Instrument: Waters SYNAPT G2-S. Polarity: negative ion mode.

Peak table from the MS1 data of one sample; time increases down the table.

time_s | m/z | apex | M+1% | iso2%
98 | 179.054 | 8.1e2 | - | -
98 | 331.131 | 6.2e2 | - | -
98 | 291.067 | 4.7e2 | - | -
99 | 288.117 | 4.9e3 | - | -
99 | 253.080 | 4.5e3 | - | -
99 | 250.072 | 4.4e3 | - | -
99 | 291.015 | 3.4e3 | - | -
99 | 143.034 | 3.2e3 | - | -
99 | 329.048 | 2.8e3 | - | -
99 | 234.989 | 2.6e3 | - | -
99 | 245.058 | 2.2e3 | - | -
99 | 435.072 | 1.7e3 | - | -
99 | 121.029 | 1.6e3 | - | -
99 | 279.014 | 1.5e3 | - | -
99 | 382.113 | 1.5e3 | - | -
99 | 505.111 | 1.3e3 | - | -
99 | 241.044 | 1.3e3 | - | -
99 | 484.103 | 1.1e3 | - | -
99 | 200.055 | 8.1e2 | - | -
99 | 506.127 | 7.9e2 | - | -
99 | 317.082 | 7.6e2 | - | -
99 | 512.059 | 7.3e2 | - | -
99 | 292.047 | 7.2e2 | - | -
99 | 260.075 | 6.3e2 | - | -
99 | 156.066 | 5.9e2 | - | -
99 | 215.053 | 5.5e2 | - | -
99 | 436.081 | 4.6e2 | - | -
99 | 447.105 | 3.5e2 | - | -
101 | 281.122 | 3.9e3 | - | -
101 | 273.059 | 2.6e3 | - | -
101 | 361.110 | 1.9e3 | - | -
101 | 213.039 | 1.8e3 | - | -
101 | 353.106 | 1.5e3 | - | -
101 | 582.244 | 1.5e3 | - | -
101 | 388.084 | 1.0e3 | - | -
101 | 146.081 | 9.6e2 | - | -
101 | 521.102 | 5.9e2 | - | -
101 | 299.121 | 5.3e2 | - | -
101 | 663.120 | 4.9e2 | - | -
101 | 305.083 | 4.0e2 | - | -
